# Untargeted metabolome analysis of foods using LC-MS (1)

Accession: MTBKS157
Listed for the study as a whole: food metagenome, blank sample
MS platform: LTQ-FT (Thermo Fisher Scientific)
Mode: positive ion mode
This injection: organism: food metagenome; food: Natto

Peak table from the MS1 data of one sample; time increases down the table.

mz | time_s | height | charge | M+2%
552.464 | 2399 | 2.7e5 | - | -
536.957 | 2399 | 2.3e5 | 3 | -
484.236 | 2399 | 2.3e5 | 2 | -
394.234 | 2399 | 2.2e5 | - | -
424.974 | 2399 | 2.1e5 | - | -
394.617 | 2399 | 2.0e5 | - | -
529.230 | 2400 | 7.6e5 | 1 | -
613.848 | 2400 | 4.2e5 | - | -
744.452 | 2400 | 3.9e5 | 1 | -
579.278 | 2400 | 3.2e5 | 1 | -
719.367 | 2400 | 2.0e5 | 2 | -
542.356 | 2400 | 1.9e5 | - | -
704.363 | 2401 | 6.3e5 | 1 | -
690.576 | 2401 | 4.2e5 | - | -
967.468 | 2401 | 3.8e5 | 1 | -
364.223 | 2401 | 2.2e5 | - | -
526.277 | 2401 | 2.0e5 | 2 | -
611.286 | 2403 | 3.4e5 | - | -
394.624 | 2403 | 2.4e5 | - | -
407.229 | 2404 | 4.2e5 | 1 | -
691.334 | 2404 | 2.4e5 | - | -
419.229 | 2404 | 2.2e5 | - | -
930.408 | 2404 | 2.1e5 | 1 | -
394.217 | 2404 | 2.0e5 | - | -
408.250 | 2405 | 7.9e5 | 1 | -
907.418 | 2405 | 3.6e5 | 1 | -
1036.462 | 2407 | 7.1e5 | 1 | -
613.832 | 2407 | 3.2e5 | - | -
690.556 | 2407 | 3.2e5 | - | -
647.326 | 2407 | 3.0e5 | - | -
550.288 | 2407 | 2.7e5 | 1 | -
552.452 | 2407 | 2.3e5 | - | -
965.425 | 2408 | 5.9e5 | 1 | -
399.261 | 2408 | 4.7e5 | 1 | -
601.357 | 2408 | 2.3e5 | - | -
552.477 | 2408 | 2.1e5 | - | -
789.249 | 2408 | 1.9e5 | - | -
572.331 | 2409 | 4.8e5 | 2 | -
620.014 | 2409 | 3.0e5 | 3 | -
958.399 | 2409 | 2.0e5 | - | -
961.469 | 2409 | 2.0e5 | 1 | -
929.518 | 2409 | 1.9e5 | 1 | -
756.380 | 2411 | 2.5e5 | 2 | -
489.271 | 2412 | 5.2e5 | 1 | -
426.203 | 2412 | 2.8e5 | - | -
1094.476 | 2412 | 2.7e5 | - | -
612.800 | 2412 | 2.5e5 | 2 | -
424.979 | 2412 | 2.5e5 | - | -
786.390 | 2412 | 2.2e5 | - | -
920.765 | 2412 | 2.0e5 | - | -
944.461 | 2413 | 3.1e5 | - | -
792.356 | 2413 | 2.9e5 | - | -
394.626 | 2413 | 2.4e5 | - | -
441.211 | 2413 | 2.3e5 | 2 | -
666.352 | 2413 | 2.3e5 | - | -
613.864 | 2413 | 2.2e5 | - | -
696.321 | 2413 | 2.2e5 | - | -
646.342 | 2413 | 2.1e5 | - | -
460.394 | 2413 | 2.0e5 | - | -
699.811 | 2413 | 2.0e5 | 2 | -
613.654 | 2415 | 3.5e5 | 3 | -
512.345 | 2415 | 3.2e5 | - | -
424.983 | 2415 | 2.4e5 | - | -
626.315 | 2415 | 2.3e5 | 2 | -
1217.659 | 2415 | 1.9e5 | 1 | -
690.584 | 2416 | 4.7e5 | - | -
613.854 | 2416 | 4.5e5 | - | -
789.230 | 2416 | 3.5e5 | - | -
552.470 | 2416 | 2.8e5 | - | -
1381.117 | 2416 | 2.3e5 | - | -
317.226 | 2416 | 2.0e5 | - | -
603.351 | 2417 | 5.4e5 | 1 | -
433.113 | 2417 | 3.9e5 | 1 | -
279.168 | 2417 | 2.5e5 | - | -
280.174 | 2417 | 2.1e5 | - | -
787.458 | 2417 | 2.0e5 | 1 | -
627.983 | 2417 | 1.9e5 | 3 | -
449.240 | 2419 | 3.9e5 | 1 | -
433.228 | 2419 | 3.7e5 | - | -
302.208 | 2419 | 3.1e5 | - | -
569.367 | 2419 | 2.8e5 | - | -
459.282 | 2419 | 2.5e5 | - | -
690.564 | 2420 | 4.2e5 | - | -
609.289 | 2420 | 2.0e5 | - | -
394.613 | 2420 | 1.9e5 | - | -
627.981 | 2421 | 2.7e5 | - | -
641.351 | 2421 | 2.4e5 | - | -
656.399 | 2421 | 2.0e5 | 1 | -
279.163 | 2423 | 3.6e5 | - | -
552.459 | 2423 | 2.6e5 | - | -
534.293 | 2423 | 2.0e5 | - | -
594.387 | 2424 | 6.5e5 | - | -
690.588 | 2424 | 5.1e5 | - | -
962.453 | 2424 | 2.7e5 | 1 | -
441.700 | 2424 | 2.7e5 | - | -
711.277 | 2424 | 2.3e5 | - | -
636.325 | 2424 | 2.1e5 | - | -
707.363 | 2425 | 3.1e5 | 1 | -
931.474 | 2425 | 2.3e5 | - | -
654.315 | 2425 | 1.9e5 | - | -
613.831 | 2427 | 3.8e5 | - | -
882.395 | 2427 | 3.2e5 | 1 | -
688.367 | 2427 | 2.7e5 | 1 | -
455.756 | 2427 | 2.2e5 | 2 | -
641.388 | 2427 | 1.9e5 | - | -
683.339 | 2428 | 1.9e5 | - | -
541.270 | 2429 | 2.4e5 | - | -
709.372 | 2431 | 3.7e5 | - | -
521.298 | 2431 | 3.3e5 | - | -
853.578 | 2431 | 3.3e5 | 1 | -
710.337 | 2431 | 2.6e5 | 1 | -
447.260 | 2431 | 2.6e5 | - | -
668.436 | 2431 | 2.5e5 | - | -
681.338 | 2431 | 2.4e5 | - | -
460.389 | 2431 | 2.1e5 | - | -
473.297 | 2432 | 6.1e5 | 1 | -
710.388 | 2432 | 3.6e5 | 1 | -
709.370 | 2432 | 3.5e5 | - | -
565.786 | 2432 | 1.9e5 | - | -
374.229 | 2433 | 5.1e5 | - | -
620.330 | 2433 | 2.6e5 | 1 | -
899.991 | 2433 | 2.4e5 | 2 | -
565.262 | 2433 | 2.3e5 | 1 | -
690.574 | 2435 | 4.9e5 | - | -
702.946 | 2435 | 4.6e5 | 2 | -
560.293 | 2435 | 2.4e5 | - | -
394.617 | 2435 | 2.2e5 | - | -
337.195 | 2435 | 1.9e5 | - | -
1223.557 | 2435 | 1.9e5 | 1 | -
541.270 | 2436 | 2.2e5 | 2 | -
724.379 | 2436 | 2.1e5 | - | -
394.597 | 2436 | 1.9e5 | - | -
614.355 | 2436 | 1.9e5 | 1 | -
600.329 | 2437 | 5.7e5 | 3 | -
599.341 | 2437 | 4.6e5 | 1 | 23
690.543 | 2437 | 4.4e5 | - | -
468.966 | 2437 | 4.0e5 | 3 | -
613.815 | 2437 | 3.9e5 | - | -
1381.040 | 2437 | 2.4e5 | - | -
407.229 | 2439 | 3.2e5 | - | -
552.440 | 2439 | 3.0e5 | - | -
701.871 | 2440 | 4.4e5 | 2 | -
930.480 | 2440 | 3.6e5 | 1 | -
690.507 | 2440 | 3.5e5 | - | -
696.320 | 2440 | 3.4e5 | - | -
968.452 | 2440 | 1.9e5 | - | -
506.298 | 2441 | 3.6e5 | - | -
1001.389 | 2441 | 3.3e5 | 2 | -
424.959 | 2441 | 2.4e5 | - | -
677.424 | 2441 | 2.4e5 | - | -
394.606 | 2441 | 2.4e5 | - | -
1222.553 | 2441 | 2.2e5 | - | -
372.212 | 2443 | 3.1e5 | - | -
742.361 | 2443 | 2.6e5 | 1 | -
725.333 | 2443 | 2.3e5 | 1 | -
573.370 | 2443 | 2.2e5 | - | -
657.383 | 2444 | 7.9e5 | 1 | -
562.288 | 2444 | 5.4e5 | 1 | -
810.353 | 2444 | 4.7e5 | 1 | 27
663.303 | 2444 | 3.8e5 | 1 | -
537.275 | 2444 | 2.5e5 | - | -
898.506 | 2444 | 2.2e5 | - | -
827.562 | 2444 | 2.0e5 | 1 | -
696.321 | 2445 | 3.0e5 | 1 | -
671.305 | 2445 | 2.9e5 | 1 | -
534.262 | 2445 | 2.6e5 | - | -
572.366 | 2447 | 7.8e5 | - | -
500.308 | 2447 | 3.1e5 | - | -
622.418 | 2447 | 2.9e5 | - | -
588.361 | 2448 | 7.8e5 | 1 | -
394.600 | 2448 | 2.3e5 | - | -
624.361 | 2448 | 2.0e5 | - | -
863.438 | 2449 | 6.9e5 | 1 | -
335.197 | 2449 | 2.7e5 | - | -
885.459 | 2449 | 2.4e5 | 1 | -
879.410 | 2449 | 2.0e5 | - | -
1352.608 | 2451 | 3.9e5 | 1 | 36
676.804 | 2451 | 2.3e5 | 2 | -
380.218 | 2452 | 5.5e5 | 1 | -
532.757 | 2452 | 2.1e5 | 2 | -
431.287 | 2453 | 3.9e5 | 1 | -
695.283 | 2453 | 3.2e5 | 1 | -
335.197 | 2453 | 2.5e5 | - | -
366.203 | 2453 | 2.4e5 | - | -
613.356 | 2453 | 2.3e5 | - | -
688.873 | 2455 | 5.9e5 | 2 | -
723.805 | 2455 | 2.6e5 | 2 | -
408.249 | 2455 | 2.0e5 | - | -
372.212 | 2455 | 2.0e5 | - | -
642.386 | 2456 | 2.2e5 | 1 | -
457.248 | 2456 | 2.1e5 | - | -
443.287 | 2457 | 3.6e5 | 1 | -
789.192 | 2457 | 3.4e5 | - | -
552.445 | 2457 | 2.9e5 | - | -
487.313 | 2457 | 2.2e5 | - | -
394.603 | 2459 | 2.0e5 | - | -
613.809 | 2461 | 4.0e5 | - | -
472.313 | 2461 | 3.6e5 | - | -
727.440 | 2461 | 3.3e5 | 1 | -
552.429 | 2461 | 2.9e5 | - | -
968.451 | 2461 | 2.3e5 | 1 | -
690.532 | 2463 | 4.2e5 | - | -
376.225 | 2463 | 4.0e5 | 1 | -
780.336 | 2463 | 3.8e5 | 1 | -
789.175 | 2463 | 3.0e5 | - | -
424.950 | 2463 | 2.3e5 | - | -
707.472 | 2464 | 6.5e5 | 1 | 10
899.993 | 2464 | 2.4e5 | 1 | -
681.398 | 2466 | 2.0e5 | - | -
424.960 | 2466 | 2.0e5 | - | -
435.260 | 2466 | 1.9e5 | - | -
650.344 | 2467 | 5.2e5 | 2 | -
600.329 | 2467 | 4.5e5 | 3 | -
688.369 | 2467 | 2.4e5 | 2 | -
762.404 | 2467 | 1.9e5 | - | -
552.825 | 2468 | 3.8e5 | 2 | -
1299.685 | 2468 | 3.1e5 | 1 | 28
473.298 | 2468 | 2.9e5 | - | -
661.429 | 2468 | 2.3e5 | - | -
874.349 | 2470 | 7.5e5 | 1 | -
594.329 | 2470 | 6.2e5 | 2 | -
734.293 | 2470 | 6.2e5 | 1 | 13
900.492 | 2470 | 2.5e5 | 2 | -
407.229 | 2471 | 7.1e5 | 1 | -
760.366 | 2471 | 2.7e5 | 1 | 25
428.295 | 2471 | 1.9e5 | - | -
687.502 | 2472 | 4.6e5 | 1 | -
435.261 | 2472 | 3.4e5 | 1 | -
668.436 | 2472 | 2.2e5 | - | -
663.303 | 2472 | 2.0e5 | - | -
654.347 | 2474 | 6.4e5 | 1 | -
810.353 | 2474 | 4.7e5 | 1 | -
1010.508 | 2474 | 3.4e5 | 1 | 18
576.304 | 2474 | 2.0e5 | - | -
742.488 | 2475 | 6.9e5 | 1 | 11
380.182 | 2475 | 4.6e5 | 1 | -
399.261 | 2475 | 4.4e5 | 1 | -
564.303 | 2475 | 3.0e5 | 1 | -
979.514 | 2475 | 2.7e5 | 1 | -
650.304 | 2475 | 2.1e5 | 1 | -
413.276 | 2476 | 7.5e5 | 1 | -
862.454 | 2476 | 7.1e5 | 1 | 14
371.747 | 2476 | 2.4e5 | - | -
569.303 | 2478 | 6.4e5 | 2 | -
336.192 | 2478 | 5.2e5 | 1 | -
690.576 | 2478 | 3.8e5 | - | -
613.847 | 2478 | 3.5e5 | - | -
789.225 | 2478 | 2.7e5 | - | -
608.330 | 2478 | 2.6e5 | 1 | -
526.324 | 2478 | 2.5e5 | 1 | -
424.975 | 2478 | 2.0e5 | - | -
528.340 | 2478 | 1.9e5 | - | -
394.621 | 2478 | 1.9e5 | - | -
900.471 | 2479 | 6.0e5 | 1 | 11
771.435 | 2479 | 6.0e5 | - | -
459.282 | 2479 | 3.5e5 | 1 | -
477.271 | 2479 | 3.4e5 | 1 | -
552.462 | 2479 | 2.2e5 | - | -
752.305 | 2480 | 4.7e5 | 1 | -
597.317 | 2480 | 2.2e5 | 2 | -
670.876 | 2482 | 6.8e5 | 2 | -
508.241 | 2482 | 3.7e5 | 1 | -
750.369 | 2482 | 3.6e5 | - | -
705.395 | 2482 | 2.5e5 | 1 | -
458.240 | 2483 | 4.8e5 | 1 | -
552.452 | 2483 | 2.3e5 | - | -
393.214 | 2485 | 3.7e5 | - | -
690.556 | 2485 | 3.5e5 | - | -
465.217 | 2486 | 5.7e5 | 1 | -
690.545 | 2486 | 2.9e5 | - | -
809.326 | 2486 | 2.9e5 | 1 | -
365.207 | 2486 | 2.0e5 | - | -
613.821 | 2487 | 3.1e5 | - | -
613.808 | 2487 | 2.7e5 | - | -
842.316 | 2487 | 2.5e5 | 1 | -
789.179 | 2487 | 2.4e5 | - | -
796.330 | 2487 | 1.9e5 | 1 | -
569.367 | 2489 | 6.1e5 | - | -
380.218 | 2489 | 2.9e5 | 1 | -
1130.663 | 2489 | 2.1e5 | 1 | 42
365.215 | 2490 | 3.1e5 | - | -
417.101 | 2490 | 2.1e5 | - | -
690.582 | 2491 | 2.1e5 | - | -
1224.658 | 2493 | 2.7e5 | 1 | -
424.967 | 2493 | 2.3e5 | - | -
335.197 | 2493 | 2.3e5 | - | -
1381.080 | 2493 | 2.0e5 | - | -
662.352 | 2494 | 3.3e5 | 1 | -
613.849 | 2494 | 3.0e5 | - | -
1071.670 | 2494 | 2.8e5 | 1 | -
548.309 | 2494 | 2.6e5 | 1 | -
590.319 | 2496 | 7.5e5 | 1 | -
578.319 | 2496 | 6.6e5 | 1 | -
690.562 | 2496 | 4.0e5 | - | -
863.241 | 2496 | 2.1e5 | - | -
824.326 | 2497 | 5.8e5 | 1 | -
889.445 | 2497 | 3.8e5 | 1 | -
494.262 | 2497 | 3.1e5 | - | -
654.314 | 2497 | 2.0e5 | 2 | -
687.503 | 2497 | 1.9e5 | - | -
613.834 | 2498 | 4.0e5 | - | -
789.208 | 2498 | 2.9e5 | - | -
394.613 | 2498 | 2.0e5 | - | -
597.146 | 2498 | 2.0e5 | - | -
803.431 | 2500 | 6.8e5 | 1 | -
473.297 | 2500 | 6.2e5 | - | -
588.361 | 2500 | 4.7e5 | 1 | -
908.476 | 2500 | 3.4e5 | 1 | -
401.219 | 2500 | 2.5e5 | - | -
649.393 | 2500 | 2.5e5 | - | -
653.315 | 2500 | 2.0e5 | - | -
1149.547 | 2501 | 2.8e5 | 1 | -
552.438 | 2502 | 2.3e5 | - | -
785.060 | 2502 | 2.0e5 | 3 | -
1281.569 | 2504 | 4.3e5 | 1 | 37
613.824 | 2504 | 3.6e5 | - | -
366.203 | 2504 | 3.5e5 | - | -
429.308 | 2504 | 3.2e5 | - | -
785.729 | 2504 | 2.0e5 | - | -
568.278 | 2505 | 6.0e5 | 1 | -
601.357 | 2505 | 3.5e5 | 1 | -
336.192 | 2505 | 2.6e5 | - | -
594.329 | 2506 | 3.8e5 | 2 | -
552.450 | 2506 | 2.2e5 | - | -
423.224 | 2506 | 2.0e5 | - | -
854.337 | 2507 | 4.1e5 | 1 | -
619.310 | 2507 | 2.4e5 | - | -
459.264 | 2509 | 4.4e5 | - | -
633.362 | 2509 | 3.7e5 | 1 | -
443.287 | 2509 | 3.0e5 | - | -
789.180 | 2509 | 2.6e5 | - | -
787.317 | 2510 | 3.7e5 | 1 | -
346.197 | 2510 | 3.4e5 | - | -
682.378 | 2510 | 3.1e5 | 2 | -
912.377 | 2511 | 6.1e5 | 1 | -
738.909 | 2511 | 4.3e5 | 2 | -
613.796 | 2511 | 3.9e5 | - | -
315.228 | 2511 | 3.2e5 | - | -
603.351 | 2511 | 3.1e5 | 1 | -
542.320 | 2511 | 2.9e5 | 1 | -
552.420 | 2511 | 2.6e5 | - | -
674.374 | 2511 | 1.9e5 | - | -
401.276 | 2513 | 6.1e5 | 1 | -
784.459 | 2514 | 7.3e5 | 1 | -
613.821 | 2514 | 4.1e5 | - | -
863.439 | 2514 | 3.3e5 | 1 | -
552.441 | 2514 | 2.7e5 | - | -
1381.047 | 2514 | 2.3e5 | - | -
424.959 | 2514 | 2.2e5 | - | -
380.218 | 2514 | 2.2e5 | - | -
394.608 | 2514 | 2.1e5 | - | -
612.373 | 2516 | 2.3e5 | 1 | -
500.345 | 2516 | 2.1e5 | - | -
422.248 | 2517 | 4.6e5 | - | -
567.135 | 2517 | 2.7e5 | - | -
612.372 | 2517 | 2.6e5 | 1 | -
715.400 | 2517 | 2.6e5 | 1 | -
659.378 | 2517 | 2.3e5 | 1 | -
641.388 | 2517 | 2.1e5 | 1 | -
645.355 | 2518 | 2.9e5 | - | -
690.559 | 2518 | 2.9e5 | - | -
477.787 | 2518 | 2.5e5 | 2 | -
789.207 | 2518 | 2.2e5 | - | -
603.352 | 2518 | 1.9e5 | - | -
439.292 | 2520 | 5.5e5 | 1 | -
751.372 | 2520 | 3.1e5 | - | -
445.303 | 2520 | 2.7e5 | - | -
893.253 | 2521 | 7.4e5 | 1 | 14
812.923 | 2521 | 1.9e5 | 2 | -
405.214 | 2522 | 7.5e5 | 1 | -
693.347 | 2522 | 3.9e5 | 1 | -
690.534 | 2522 | 3.8e5 | - | -
851.337 | 2522 | 2.5e5 | 1 | -
416.276 | 2522 | 2.5e5 | - | -
465.271 | 2522 | 1.9e5 | - | -
785.444 | 2524 | 3.0e5 | 1 | -
840.322 | 2524 | 2.2e5 | 1 | -
687.503 | 2525 | 5.8e5 | 1 | -
613.796 | 2525 | 3.9e5 | - | -
603.336 | 2525 | 2.5e5 | - | -
552.416 | 2525 | 2.5e5 | - | -
1184.735 | 2525 | 1.9e5 | 1 | -
394.590 | 2525 | 1.9e5 | - | -
661.430 | 2526 | 2.9e5 | 1 | -
857.573 | 2528 | 5.0e5 | 1 | -
336.192 | 2528 | 3.1e5 | - | -
596.342 | 2529 | 6.0e5 | 2 | -
644.852 | 2529 | 3.7e5 | - | -
424.953 | 2529 | 2.5e5 | - | -
603.337 | 2529 | 2.5e5 | - | -
366.203 | 2529 | 2.4e5 | - | -
831.500 | 2529 | 2.3e5 | 1 | -
693.347 | 2529 | 2.2e5 | - | -
690.543 | 2530 | 4.9e5 | - | -
613.813 | 2530 | 4.4e5 | - | -
789.189 | 2530 | 3.5e5 | - | -
809.407 | 2530 | 3.2e5 | 1 | -
552.434 | 2530 | 3.1e5 | - | -
1381.025 | 2530 | 2.6e5 | - | -
394.602 | 2530 | 2.3e5 | - | -
